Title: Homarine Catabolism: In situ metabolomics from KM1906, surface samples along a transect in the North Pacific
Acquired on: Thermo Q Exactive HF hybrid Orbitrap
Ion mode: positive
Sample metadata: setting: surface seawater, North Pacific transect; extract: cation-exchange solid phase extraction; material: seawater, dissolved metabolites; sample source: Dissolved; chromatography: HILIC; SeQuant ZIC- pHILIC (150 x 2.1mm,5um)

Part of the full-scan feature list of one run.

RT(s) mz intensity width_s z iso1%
8 138.092 3.0e4 7 - -
9 365.104 4.9e4 7 - -
9 141.111 4.7e4 5 - -
9 76.104 4.7e4 6 - -
9 382.130 4.6e4 9 - -
9 66.035 4.4e4 11 - -
9 286.213 3.9e4 14 - -
9 452.172 3.2e4 7 - -
10 367.094 6.6e4 8 - -
10 236.113 3.5e4 7 - -
10 73.932 2.8e4 7 - -
10 149.014 2.1e4 17 - -
12 108.081 7.6e4 27 - -
12 120.056 3.3e4 11 - -
12 122.060 2.6e4 23 - -
12 230.065 2.0e4 8 - -
13 436.343 6.5e4 89 - -
13 178.986 3.0e4 24 - -
13 358.234 2.9e4 8 - -
13 211.108 2.6e4 26 - -
13 172.097 2.1e4 19 - -
14 196.080 2.3e4 5 - -
15 95.019 3.9e4 23 - -
15 428.276 3.2e4 30 - -
15 359.204 1.8e4 8 - -
15 169.122 1.7e4 34 - -
16 141.113 7.7e4 22 - -
16 272.138 2.6e4 17 - -
16 213.064 2.1e4 52 - -
16 120.081 1.9e4 9 - -
17 199.049 1.6e4 8 - -
18 74.263 1.5e4 6 - -
19 179.064 3.8e4 34 - -
19 74.131 2.1e4 7 - -
20 207.018 3.4e4 32 - -
20 186.185 3.1e4 12 - -
20 117.103 3.0e4 63 - -
20 156.102 2.2e4 21 - -
20 104.107 2.0e4 48 - -
20 150.091 1.9e4 18 - -
20 287.121 1.8e4 57 - -
20 60.058 1.8e4 7 - -
20 74.064 1.5e4 5 - -
21 226.211 1.7e4 12 - -
21 152.128 1.5e4 7 - -
22 144.928 5.1e4 80 - -
22 139.988 4.3e4 87 - -
22 255.075 3.3e4 54 - -
22 482.405 1.8e4 29 - -
22 85.051 1.7e4 15 - -
22 306.181 2.2e4 22 - -
22 151.112 2.1e4 27 - -
22 123.041 1.8e4 17 - -
22 240.171 1.5e4 37 - -
23 209.013 1.8e4 28 - -
23 113.071 1.7e4 17 - -
23 183.102 1.5e4 11 - -
23 323.269 1.5e4 5 - -
24 338.056 2.7e4 61 - -
24 151.097 2.7e4 23 - -
24 382.083 2.2e4 8 - -
24 108.045 1.5e4 12 - -
25 358.201 6.3e4 75 - -
25 156.991 2.2e4 22 - -
25 239.149 1.6e4 8 - -
25 127.112 1.5e4 12 - -
25 72.045 1.5e4 53 - -
26 288.113 6.1e4 63 - -
26 128.107 2.2e4 81 - -
26 113.060 1.9e4 9 - -
26 166.050 1.7e4 31 - -
27 273.254 2.3e4 83 - -
27 227.355 2.2e4 11 - -
27 136.112 2.2e4 21 - -
27 208.170 2.1e4 72 - -
27 383.114 1.9e4 14 - -
27 318.301 1.9e4 12 - -
27 120.056 1.7e4 5 - -
28 193.002 2.4e4 40 - -
28 360.181 1.8e4 78 - -
28 138.091 1.6e4 11 - -
28 522.362 1.5e4 10 - -
28 153.102 1.5e4 10 - -
29 339.088 2.6e4 78 - -
29 117.066 1.6e4 59 - -
29 234.134 1.5e4 24 - -
30 493.328 2.4e4 65 - -
30 262.144 2.1e4 58 - -
30 438.379 1.6e4 18 - -
31 78.956 1.6e4 75 - -
32 182.022 1.4e4 16 - -
33 400.888 6.7e4 89 - -
33 249.185 2.0e4 56 - -
33 422.870 1.7e4 55 - -
33 141.091 1.7e4 10 - -
34 129.139 1.6e4 15 - -
34 526.432 1.6e4 6 - -
35 371.327 1.8e4 24 - -
36 330.264 1.9e4 20 - -
36 323.269 1.4e4 10 - -
